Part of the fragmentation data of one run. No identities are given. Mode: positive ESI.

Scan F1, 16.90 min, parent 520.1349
Ion m/z: 184.0728,286.0566,294.0302,315.0681,328.0685,329.0844,330.0826,344.0673,356.0763,357.0671,358.0848,359.0924,360.0937,374.9635,520.1382
norm. int.: 10,11,8,8,8,10,7,5,7,11,100,21,6,9,8

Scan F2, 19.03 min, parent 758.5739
Ion m/z: 106.0732,184.0720,185.0802,186.0772,319.0036,331.2565,448.9797,463.6540,500.0931,546.8708,758.5640
norm. int.: 8,100,8,12,5,7,4,4,4,5,19

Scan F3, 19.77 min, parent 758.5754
Ion m/z: 70.0668,73.9085,86.0933,117.9612,124.9998,184.0726,185.0763,268.8747,445.2716,509.0093,758.5724
norm. int.: 3,7,5,5,3,100,5,4,5,4,12

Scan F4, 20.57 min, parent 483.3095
Ion m/z: 114.0616,133.0833,134.1055,187.0364,188.0375,188.2162,259.1705,319.2629,320.2704,339.1621,422.8727,447.0057,483.3081
norm. int.: 6,5,5,8,10,4,5,62,5,4,6,5,100

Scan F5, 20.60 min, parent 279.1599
Ion m/z: 57.0715,82.9577,83.0861,93.0324,99.0645,106.0715,109.0968,121.0298,138.0672,149.0237,149.9198,150.0277,178.0829,185.1781,190.9629,193.0683,197.0621,228.0142,263.2425,264.9911
norm. int.: 9,7,10,13,8,12,12,23,10,100,6,9,11,11,5,7,6,5,12,9

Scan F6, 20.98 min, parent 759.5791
Ion m/z: 82.0857,86.0948,123.1424,125.0011,145.1024,184.0734,185.0768,186.0819,322.9695,392.7446,599.1417,631.1996
norm. int.: 3,6,4,4,3,100,11,6,3,3,4,4

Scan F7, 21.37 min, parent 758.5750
Ion m/z: 60.0807,184.0731,185.0752,186.0781,192.8067,758.5703
norm. int.: 3,100,12,4,4,14

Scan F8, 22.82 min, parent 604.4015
Ion m/z: 55.0533,122.0802,135.0791,177.0957,188.0727,196.1254,216.8630,278.1051,294.1147,305.0987,320.0851,320.1290,322.1065,322.1637,323.1111,324.1186,325.2746,390.1538,405.1853,519.2416,533.2612,547.2702,587.4027,588.3868,604.4033
norm. int.: 11,10,11,10,27,8,7,10,10,6,7,7,100,24,19,6,9,10,6,9,7,16,8,11,78

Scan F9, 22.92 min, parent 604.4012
Ion m/z: 81.0693,148.0266,150.0575,175.1023,188.0710,234.0804,246.0742,248.0939,260.0447,265.2568,279.1538,308.0899,310.1079,322.1063,323.1091,323.1389,433.2061,445.1919,449.1997,473.1955,473.2469,474.2072,475.2108,489.0445,491.1924,491.2222,506.2266,519.2318,547.2353,549.2173,561.2420,579.2693,579.3524,580.5379,586.4092,604.4007
norm. int.: 8,6,7,7,8,9,10,6,8,10,8,7,7,80,16,8,8,7,10,11,6,12,15,8,8,7,11,25,55,7,7,15,7,6,9,100

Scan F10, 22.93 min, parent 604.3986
Ion m/z: 121.0691,166.0866,176.0737,188.0690,189.0759,232.0645,260.0924,263.2073,307.0834,315.1711,318.1007,322.1077,323.1148,432.1926,432.2331,433.2040,445.1906,474.1998,491.2123,491.2423,493.2711,501.2315,505.2314,506.2403,519.1957,519.2454,531.2460,547.2319,551.2648,561.2537,578.2487,578.5413,579.2518,586.3773,587.3666,604.3998
norm. int.: 9,15,12,10,12,11,14,11,9,12,10,60,31,11,8,18,10,14,15,9,9,11,10,9,13,30,8,36,9,8,9,8,13,12,8,100

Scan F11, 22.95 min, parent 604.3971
Ion m/z: 83.0850,84.0882,95.0845,97.1022,99.0788,151.0557,189.0828,200.0721,228.0626,233.1363,266.1024,286.0751,304.0833,322.1078,323.1132,324.1214,370.1333,431.1869,446.2075,461.2019,473.2015,474.2035,474.3038,475.2144,476.2645,487.1846,501.2278,507.2351,518.2538,519.2366,525.3848,533.2487,547.2352,579.2707,586.3829,604.3983
norm. int.: 8,10,10,11,11,8,13,11,8,7,7,8,8,77,8,7,7,10,29,8,8,19,11,18,8,9,16,9,8,57,10,9,56,21,19,100

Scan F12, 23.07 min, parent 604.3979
Ion m/z: 83.0855,93.0689,127.0772,136.0138,136.1140,150.0596,152.0678,175.0723,176.0977,177.0553,225.1584,248.0545,280.2364,295.1218,305.0855,322.1069,322.3404,323.1066,324.1182,364.1566,426.0212,431.2642,433.1935,445.2118,473.2327,475.2134,488.2182,491.2018,519.2390,524.3914,547.2347,547.2750,579.2702,585.6783,586.3951,604.4005
norm. int.: 6,6,6,5,7,4,7,8,5,4,4,7,6,4,5,100,4,12,4,5,4,5,4,4,4,5,4,7,12,4,8,4,11,7,4,58

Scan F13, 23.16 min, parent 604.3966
Ion m/z: 135.1155,163.0736,173.0594,187.0607,188.0666,200.0728,213.8831,243.0146,259.1651,322.1061,323.1117,324.1237,335.2475,469.8236,475.2227,503.2093,519.2469,520.1959,520.2632,547.2382,579.2479,587.3831,602.3664,604.4028
norm. int.: 6,7,6,5,9,7,5,4,6,100,21,6,5,5,6,6,5,4,4,10,7,4,7,68

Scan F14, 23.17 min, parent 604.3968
Ion m/z: 57.0545,70.0729,81.0690,83.0865,135.0423,137.0589,138.0653,152.0700,175.0415,188.0719,241.1597,294.1404,322.1085,322.1787,323.1108,324.1198,337.2392,446.2054,447.2169,447.2608,461.2422,491.2044,519.2422,547.2739,548.2509,578.2482,585.3250,586.3902,602.5214,604.4022
norm. int.: 11,9,8,8,10,10,8,8,6,7,7,7,65,6,20,7,10,9,8,4,5,5,11,14,7,8,5,5,6,100

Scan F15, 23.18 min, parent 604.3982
Ion m/z: 155.0621,189.0774,200.0749,202.1082,214.0539,226.2144,229.2032,303.1698,317.2820,322.1100,323.1104,448.2107,460.2390,474.2094,477.1979,519.1510,524.3844,547.2737,564.2745,586.3834,604.3989
norm. int.: 10,6,7,7,7,8,6,5,5,80,26,8,5,9,4,6,5,17,8,10,100

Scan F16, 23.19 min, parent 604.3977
Ion m/z: 46.0656,69.0133,70.0723,109.0989,124.0987,166.0888,167.0690,219.1247,220.0669,260.0842,295.0853,310.1085,313.2743,320.1251,322.1050,323.1103,324.1147,336.1133,410.2342,460.2242,461.2283,473.2177,474.1375,495.7557,502.9141,587.3974,604.4023
norm. int.: 11,10,14,11,11,9,12,10,11,8,7,12,10,8,56,52,11,6,16,14,5,8,7,11,5,8,100

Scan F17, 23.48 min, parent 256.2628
Ion m/z: 55.0181,57.0329,85.1010,88.0614,88.0752,90.0799,95.0832,123.0948,135.1253,143.0864,145.1421,147.1163,149.1356,155.9740,160.1168,187.1488,195.8790,206.1058,233.9035,243.8734,256.2604
norm. int.: 10,9,10,8,10,6,14,6,4,7,5,7,7,12,8,6,5,6,7,7,100

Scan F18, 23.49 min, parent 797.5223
Ion m/z: 69.0317,85.0324,91.0522,97.0297,145.0505,145.1018,184.0742,186.0450,201.0788,243.2041,261.2389,313.0916,335.2488,335.2788,357.2335,378.3147,518.1771,518.4932,519.2950,519.3530,520.3035,521.3057,797.5223
norm. int.: 12,6,8,11,9,5,12,5,9,10,5,7,6,11,5,6,5,4,66,6,23,4,100

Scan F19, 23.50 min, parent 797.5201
Ion m/z: 79.0544,81.0353,97.0292,147.0460,184.0751,185.0706,188.1549,206.0684,243.0857,261.2241,262.2247,275.0435,277.1390,335.2546,336.2597,338.2641,359.1913,364.2575,391.2121,498.3033,519.2932,520.3000,520.3433,521.3058,521.9002,615.4834,618.2958,635.4509,783.7523,797.5240
norm. int.: 6,8,6,3,12,5,7,5,6,6,10,8,7,13,4,4,4,9,5,6,66,17,4,4,4,5,4,5,7,100

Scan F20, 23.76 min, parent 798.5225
Ion m/z: 67.0533,69.0322,81.0677,85.0273,87.0440,91.0378,107.0836,109.1011,121.1017,123.1166,149.1285,184.0708,201.0728,203.1447,226.0615,243.0841,261.2167,276.2416,279.2275,317.1789,335.2582,336.2522,341.1498,363.2485,497.3027,519.2925,519.3519,520.2978,521.2972,522.3019,589.4693,617.4595,636.4534,672.5153,790.4109,798.5257
norm. int.: 5,4,7,6,4,7,5,4,6,6,5,4,6,6,5,8,5,4,6,5,20,5,6,4,4,100,5,13,18,4,5,4,4,5,4,90

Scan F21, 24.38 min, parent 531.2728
Ion m/z: 77.0080,105.0311,119.0853,119.1172,120.0877,121.1004,133.0656,134.0661,147.0826,149.0230,186.1357,279.1207,307.1140,397.2053,411.2721,528.2189,531.2747
norm. int.: 4,5,100,5,12,3,9,3,5,4,3,3,4,3,3,3,12

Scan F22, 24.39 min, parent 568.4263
Ion m/z: 80.0643,105.0702,107.0850,117.0710,119.0847,121.1023,123.0807,131.0851,133.1006,135.1147,143.0884,144.0898,145.1004,147.1149,157.1018,159.1183,163.1082,163.1521,169.1005,170.1072,172.1268,173.1334,185.1344,187.1507,191.1416,193.1016,197.1295,205.1569,225.1657,251.1740,338.2578,339.2714,430.3256,476.3646,488.3707,568.4263
norm. int.: 19,41,25,24,49,43,17,38,23,21,20,17,45,27,29,15,17,16,19,16,20,37,15,15,30,26,24,16,20,16,27,17,19,37,16,100

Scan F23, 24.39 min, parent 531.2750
Ion m/z: 81.0333,119.0856,120.0885,133.0665,531.2731
norm. int.: 3,100,13,12,5

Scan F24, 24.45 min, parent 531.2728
Ion m/z: 91.0544,119.0848,120.0885,133.0656
norm. int.: 3,100,10,17

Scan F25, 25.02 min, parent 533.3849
Ion m/z: 47.9658,77.0057,81.0701,82.0713,83.0923,86.1132,89.0359,90.0417,95.0482,95.0870,97.1001,105.9989,106.9955,111.1169,117.0362,133.1038,145.0276,145.8858,147.1190,169.2000,177.0543,178.0574,178.0780,179.0627,245.2226,261.1088,274.1929,299.0589,319.1227,423.3195,503.1120,509.9745,510.7045,531.4171,533.3806
norm. int.: 4,6,9,5,3,4,6,4,6,5,6,3,6,4,10,4,46,3,4,4,100,18,4,5,3,4,4,4,4,4,4,4,4,3,4

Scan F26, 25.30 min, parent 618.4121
Ion m/z: 107.0495,120.0904,151.0751,164.0700,188.0707,200.0696,280.0975,293.0963,322.1047,334.1122,335.1126,336.1232,337.1267,341.2997,431.1900,432.1870,445.2078,446.2035,452.9000,461.2069,473.1983,473.2255,474.2010,475.2125,478.2351,487.2196,501.2291,505.2288,505.2575,519.4227,533.2562,534.2707,561.2523,593.2724,616.4022,618.4171
norm. int.: 3,3,9,7,4,5,5,3,4,3,5,83,9,5,4,3,6,6,3,3,7,6,7,11,8,4,7,7,5,3,21,5,34,16,8,100

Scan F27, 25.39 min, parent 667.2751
Ion m/z: 384.1277,413.1854,428.1584,447.2097,461.1986,465.2286,493.2245,494.2296,495.2230,501.1914,505.1980,508.2375,515.2194,516.2117,520.2470,521.2529,522.2593,523.2621,537.2355,548.2404,551.2679,558.2263,565.2438,566.2516,575.2240,576.2298,579.2628,580.2684,581.2736,582.2757,589.2485,607.2558,608.2587,635.2595,650.2985,667.2759
norm. int.: 3,3,5,3,4,4,29,11,5,6,4,3,4,4,5,12,4,3,5,6,8,4,25,7,6,8,20,61,31,6,6,26,4,6,3,100

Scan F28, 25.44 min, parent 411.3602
Ion m/z: 55.0549,67.0549,71.0794,73.0083,79.0534,81.0699,82.0726,87.0263,93.0722,95.0844,105.0667,107.0855,109.1019,121.1019,131.0842,134.0716,134.1045,135.0844,135.1187,138.1680,145.1014,147.1144,149.1367,150.9975,153.1259,159.1153,161.1304,173.1327,213.1588,239.1791,253.1967,254.1998,255.2116,272.2615,281.2681,411.3655
norm. int.: 10,12,11,12,12,13,13,12,20,27,18,26,23,14,19,11,14,12,12,20,12,22,15,13,10,28,29,17,13,17,12,19,17,12,11,100

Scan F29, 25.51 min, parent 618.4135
Ion m/z: 81.0683,150.0649,151.0749,164.0695,166.0929,178.0852,190.0871,241.1468,296.1538,297.2216,322.1082,330.1616,334.1098,336.1225,336.2977,337.1254,382.8510,401.8733,408.3669,445.1992,447.2206,448.2199,473.1988,474.2069,475.2109,478.2408,501.2401,506.2319,532.2132,533.2532,560.2397,561.2517,593.2744,606.7536,616.3918,618.4163
norm. int.: 6,6,24,27,6,6,8,7,6,6,6,6,14,64,6,24,6,8,6,11,8,7,6,13,11,8,8,9,8,45,6,69,21,7,7,100

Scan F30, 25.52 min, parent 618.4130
Ion m/z: 71.0837,81.0742,145.0981,150.0636,164.0693,166.0860,177.1591,188.0731,261.2194,263.2355,271.1691,275.2326,296.1428,322.1049,324.1222,325.1183,334.1062,336.1223,337.1273,338.1273,363.1537,386.1505,411.1575,433.2006,446.2050,459.2155,473.2451,474.2039,491.2117,506.2317,533.2488,561.2484,561.2855,593.2926,616.3999,618.4169
norm. int.: 6,9,14,8,12,13,7,17,9,8,8,10,7,7,10,7,24,64,28,7,7,7,7,8,11,15,10,11,9,11,52,65,13,30,7,100

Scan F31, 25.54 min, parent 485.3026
Ion m/z: 70.9233,71.0125,73.0277,82.0726,85.1034,91.0522,91.0732,109.0274,114.9490,116.9823,123.1182,145.0483,165.0236,171.9758,171.9968,176.0064,178.9808,183.0713,185.9701,188.9710,194.0025,197.0851,203.0100,204.0128,219.0268,230.0789,276.1139,278.1269,283.1800,310.0974,311.0974,313.1303,324.1120,333.1375,356.1530,485.3012
norm. int.: 14,8,14,9,8,11,13,10,9,10,8,11,13,10,9,12,9,8,9,9,8,18,18,9,11,10,12,10,8,15,9,9,10,9,11,100

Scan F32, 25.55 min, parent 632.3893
Ion m/z: 89.0583,116.0634,161.0587,171.0670,184.0749,189.0964,200.0683,214.0807,275.1972,280.1025,283.2423,302.1188,313.2609,318.1048,319.1158,324.1149,336.1214,337.1296,352.1116,370.4059,371.2628,470.3564,548.2412,584.2550,595.2506,614.3903,616.3989,632.3942
norm. int.: 9,7,10,7,7,9,5,5,7,5,7,10,7,8,7,7,100,26,7,4,5,5,6,5,6,8,23,21

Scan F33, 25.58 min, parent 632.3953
Ion m/z: 107.0833,137.1133,152.0768,153.1737,165.0739,171.0412,175.1466,200.0745,201.0910,263.0984,277.1801,305.0647,318.1127,334.1111,336.1214,337.1241,338.1236,349.1343,352.1401,362.2746,383.2563,417.3196,427.2423,507.4130,550.2458,596.3931,598.3936,599.3687,599.3975,614.3994,615.3901,616.3998,616.5816,617.4096,632.3935
norm. int.: 6,5,7,7,5,8,7,17,4,7,10,8,4,5,100,19,4,5,5,5,5,4,5,6,6,4,5,6,6,8,6,13,5,10,26

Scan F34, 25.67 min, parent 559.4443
Ion m/z: 89.0622,96.9066,113.1069,113.1328,136.0871,145.0284,177.0550,195.2087,245.2289,447.3607
norm. int.: 3,5,100,3,3,15,25,4,6,4

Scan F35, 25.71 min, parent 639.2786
Ion m/z: 85.0628,100.0734,123.1198,133.1015,227.1341,311.2910,329.2431,347.2264,351.3170,422.2569,427.2357,463.1787,465.2286,466.2325,467.2277,476.2217,479.2439,480.2472,481.2628,486.2656,492.2170,503.2408,521.2605,524.2374,533.2219,535.2885,551.2737,565.2439,566.2496,580.2702,599.3060,600.2589,607.2485,620.2353,637.2605,639.2847
norm. int.: 11,12,13,10,10,13,9,8,8,9,11,9,29,12,7,8,18,24,9,14,12,7,9,7,9,9,8,100,27,8,9,10,9,11,22,88

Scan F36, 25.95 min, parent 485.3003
Ion m/z: 45.0344,61.0279,80.0571,87.0441,91.0549,95.0476,95.0849,99.0418,105.0465,114.9472,135.0832,143.0559,145.0174,149.1322,154.9554,162.0836,169.0118,174.9982,177.1146,177.9895,188.9686,198.9978,199.0697,203.0093,219.9948,227.1686,227.2046,229.0686,241.8057,265.0836,283.1743,284.1709,337.1624,337.2331,421.0681,485.3039
norm. int.: 7,5,9,6,8,5,13,5,6,6,7,6,7,5,5,6,5,6,6,7,6,6,6,10,5,8,8,5,7,6,10,6,5,6,6,100

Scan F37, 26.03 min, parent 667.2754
Ion m/z: 183.0269,188.9697,435.2251,450.6766,451.2161,459.2758,462.2437,466.2409,479.2076,480.2090,488.7849,493.2267,494.2339,495.2234,495.2527,495.4585,517.2222,518.2239,521.2537,549.2504,550.2546,551.3691,565.2305,566.2413,567.2481,575.2340,580.2709,581.2720,593.2363,594.2445,595.2463,607.2498,608.2659,635.2495,636.2616,667.2783
norm. int.: 6,5,10,6,6,6,8,5,48,15,5,14,12,8,5,6,69,22,5,57,22,5,5,6,5,12,10,6,65,24,6,21,10,28,9,100

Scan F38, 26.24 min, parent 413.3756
Ion m/z: 55.0539,69.0701,70.0188,71.0517,71.0846,79.0541,81.0692,83.0866,91.0535,93.0692,95.0839,105.0696,107.0862,109.0998,113.0952,119.1084,133.1007,135.1169,135.1543,141.1391,147.1157,149.1340,151.0757,158.1032,161.1299,167.1223,173.1366,175.1472,177.1650,201.1666,217.1969,243.2076,255.2142,257.2247,359.3749,413.3734
norm. int.: 20,16,12,12,14,12,13,15,17,27,26,31,25,28,18,11,31,17,12,11,19,14,37,11,29,14,19,12,13,20,13,13,12,35,12,100

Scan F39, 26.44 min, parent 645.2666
Ion m/z: 88.0834,107.0839,162.0434,177.1257,193.1934,199.1019,261.1335,434.2422,481.1982,501.3186,506.2673,508.1800,521.1985,522.1923,526.1949,537.2357,538.2356,539.2057,540.2236,543.1826,545.2534,570.2463,585.2488,585.8870,586.2533,587.2560,595.2318,596.5635,601.2927,602.4588,605.2740,613.2388,614.2549,627.2460,628.2600,645.2698
norm. int.: 5,5,4,4,5,4,4,4,5,5,4,5,6,4,7,18,6,4,7,4,4,5,25,5,13,5,7,4,4,4,7,8,4,8,4,100

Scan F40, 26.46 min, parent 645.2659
Ion m/z: 111.1122,243.2100,247.2391,263.2704,333.2110,471.2493,483.2110,497.2261,499.2151,510.2043,526.2036,527.2022,537.2283,538.2377,539.2142,541.2193,544.1908,545.2534,558.2601,568.2527,569.2557,573.2593,585.2488,586.2560,587.2593,595.2376,596.2280,606.2834,613.2428,617.2665,627.2538,628.2706,629.2665,643.3549,643.4566,645.2695
norm. int.: 5,3,4,3,4,6,4,5,6,5,8,3,6,5,3,7,4,9,4,5,7,4,20,13,5,4,4,4,10,5,9,4,4,4,4,100

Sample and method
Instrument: Bruker Daltonics maXis series
Sample: run type: pooled QC; method: concentrated injection, positive mode
Study: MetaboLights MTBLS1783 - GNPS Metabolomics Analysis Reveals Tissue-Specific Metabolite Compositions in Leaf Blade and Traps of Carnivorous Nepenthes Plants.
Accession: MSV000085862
